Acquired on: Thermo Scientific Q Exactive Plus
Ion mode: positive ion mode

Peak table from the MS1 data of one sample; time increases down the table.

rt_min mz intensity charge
6.45 86.0966 1.4e6 1
6.45 405.2860 6.6e5 1
6.45 536.3274 6.3e5 1
6.45 103.1230 5.6e5 -
6.46 358.2435 6.7e5 1
6.46 130.0499 6.4e5 -
6.48 386.2020 7.5e5 1
6.49 504.3374 3.8e6 1
6.49 355.1962 1.7e6 1
6.49 481.2617 8.3e5 1
6.49 332.2180 8.2e5 1
6.49 328.2329 7.9e5 1
6.49 312.2016 6.8e5 -
6.49 311.2063 4.6e5 1
6.50 400.2541 1.3e6 1
6.50 442.2699 1.1e6 1
6.50 342.1700 6.5e5 1
6.52 88.0758 2.4e6 -
6.53 174.1126 1.3e6 1
6.54 227.1279 9.3e5 1
6.57 228.0690 4.9e5 -
6.58 342.2123 8.4e5 1
6.59 303.1704 2.1e6 1
6.59 86.0966 1.3e6 -
6.59 405.2860 7.0e5 1
6.59 103.1230 5.1e5 -
6.61 280.1181 1.3e6 1
6.61 518.3170 8.5e5 1
6.61 473.2593 7.4e5 1
6.61 504.2648 5.9e5 1
6.65 88.0758 2.4e6 -
6.65 405.2232 1.4e6 1
6.66 252.1232 1.2e6 1
6.67 100.0756 4.0e6 -
6.67 593.2849 6.0e5 1
6.69 375.1910 7.2e5 1
6.70 279.1704 2.1e6 1
6.70 580.3538 5.8e5 1
6.73 267.1340 2.6e6 1
6.73 522.2651 1.1e6 1
6.73 441.2227 8.2e5 1
6.75 548.3632 3.0e6 1
6.75 446.2956 1.7e6 1
6.75 525.2874 6.4e5 1
6.77 394.1972 1.7e6 1
6.79 587.3396 5.0e5 1
6.80 294.1738 4.5e5 2
6.81 381.2495 5.5e5 1
6.81 402.2697 4.5e5 1
6.82 296.1129 7.0e5 1
6.85 372.2591 8.2e5 1
6.85 316.2230 5.5e5 1
6.85 399.2223 1.2e6 1
6.85 430.2281 9.2e5 1
6.85 444.2800 7.6e5 1
6.85 181.0495 4.5e5 -
6.88 323.1602 3.9e6 1
6.88 517.2853 7.1e5 1
6.88 548.2907 6.2e5 1
6.88 562.3428 6.1e5 1
6.90 542.2703 7.9e5 1
6.90 182.0812 7.0e5 1
6.90 376.1866 5.4e5 1
6.90 164.0706 4.5e5 1
6.90 647.2702 4.4e5 1
6.92 281.1959 5.0e5 1
6.92 157.0861 4.4e5 -
6.93 312.2016 5.0e5 1
6.93 388.2264 4.8e5 2
6.93 624.3798 4.3e5 1
6.94 312.1653 1.3e6 1
6.95 546.2587 2.1e6 1
6.95 180.1019 9.5e5 1
6.95 386.2383 6.5e5 1
6.97 87.0805 4.4e5 -
6.99 478.2755 8.1e5 1
7.00 592.3896 1.8e6 1
7.00 569.3137 4.6e5 1
7.01 578.3378 4.0e6 -
7.01 294.1335 4.4e5 1
7.02 290.1386 3.9e6 1
7.02 490.3217 1.1e6 1
7.04 292.1542 3.9e6 1
7.04 111.0804 9.0e5 1
7.07 207.1492 1.5e6 1
7.07 148.1121 5.2e5 -
7.08 266.1023 7.0e5 1
7.09 199.1077 5.0e5 -
7.12 579.3412 1.1e6 -
7.12 561.3114 6.1e5 1
7.13 208.0969 1.8e6 1
7.13 120.0808 1.0e6 -
7.13 166.0863 5.7e5 -
7.13 592.3172 5.7e5 1
7.13 532.2431 5.4e5 1
7.16 164.0666 9.4e5 2
7.16 416.2852 6.5e5 1
7.16 480.2337 4.7e5 1
7.17 235.1078 1.4e6 1
7.17 443.2485 1.2e6 1
7.17 488.3061 5.5e5 1
7.17 428.1925 4.4e5 -
7.19 474.2541 8.6e5 1
7.20 228.0689 6.3e5 1
7.21 217.1221 4.0e6 2
7.21 433.2363 2.3e6 1
7.21 312.2168 2.2e6 1
7.21 313.2095 2.1e6 2
7.21 636.4158 1.5e6 1
7.22 591.3580 4.3e6 1
7.22 304.6962 3.3e6 2
7.22 193.0495 4.5e5 -
7.24 344.2542 5.6e5 1
7.25 470.2606 1.7e6 1
7.25 220.1004 7.0e5 1
7.26 118.0862 2.3e6 -
7.26 188.1281 1.3e6 1
7.26 534.3478 8.1e5 1
7.28 177.0547 2.7e6 1
7.28 430.2645 5.2e5 1
7.29 342.2486 5.0e5 1
7.30 320.1990 6.2e5 2
7.32 337.1756 4.9e5 1
7.32 307.1652 4.7e5 1
7.33 88.0757 2.4e6 -
7.33 365.2331 6.4e5 2
7.34 622.3639 3.8e6 1
7.35 302.1386 2.8e6 1
7.35 325.0818 1.3e6 1
7.35 300.1012 7.2e5 1
7.35 605.3374 5.2e5 1
7.35 232.0968 4.7e5 1
7.37 636.3434 5.6e5 1
7.38 249.1697 5.1e5 1
7.39 318.1820 8.3e5 1
7.41 356.1913 1.8e6 1
7.41 356.2276 5.6e5 -
7.42 635.3842 2.5e6 1
7.42 680.4419 1.4e6 1
7.43 88.0757 2.3e6 -
7.44 316.1804 5.6e5 2
7.45 666.3900 3.0e6 1
7.45 487.2744 1.2e6 1
7.45 542.3178 9.0e5 1
7.45 532.3320 5.1e5 1
7.47 188.0706 6.3e5 1
7.47 130.0651 6.3e5 -
7.47 160.0757 5.6e5 -
7.48 578.3742 5.1e5 1
7.49 251.1853 2.6e6 1
7.49 131.0855 6.5e5 1
7.49 497.7758 6.0e5 2
7.52 387.2461 6.9e5 2
7.53 247.1078 3.1e6 1
7.53 294.1700 1.3e6 1
7.54 325.1856 8.2e5 2
7.54 292.1543 5.0e5 1
7.56 342.2122 2.1e6 2
7.56 333.6989 1.2e6 2
7.56 308.1492 9.2e5 1
7.56 307.1652 8.4e5 1
7.56 518.2801 7.2e5 1
7.57 258.1526 1.9e6 2
7.57 680.3694 5.1e5 1
7.57 474.2905 4.7e5 1
7.61 371.2511 1.7e6 2
7.61 679.4103 1.3e6 1
7.61 724.4681 8.3e5 1
7.61 386.2746 5.0e5 1
7.62 417.2162 4.4e6 1
7.64 338.1933 8.2e5 2
7.64 188.1281 7.4e5 1
7.64 711.4195 6.1e5 1
7.64 346.7067 5.0e5 2
7.65 528.2544 5.8e5 1
7.67 659.3553 1.8e6 2
7.67 329.1164 7.4e5 1
7.67 395.1963 6.6e5 1
7.68 299.1125 1.8e6 1
7.68 237.0757 8.0e5 -
7.68 321.0944 6.4e5 1
7.68 383.2424 4.9e5 -
7.69 710.4161 1.8e6 -
7.69 615.8395 1.0e6 2
7.69 316.1391 5.8e5 1
7.69 193.0495 4.4e5 -
7.71 492.2911 1.0e6 1
7.71 531.3004 1.0e6 1
7.71 409.2590 8.4e5 2
7.71 319.6973 4.6e5 2
7.73 258.1525 1.9e6 2
7.75 355.7119 2.4e6 2
7.75 347.1987 1.4e6 2
7.75 337.1755 8.7e5 1
7.75 378.2401 6.1e5 2
7.75 400.2537 5.9e5 -
7.78 400.2174 1.6e6 1
7.78 371.2155 5.4e5 2
7.79 393.2640 2.4e6 2
7.79 768.4939 6.1e5 1
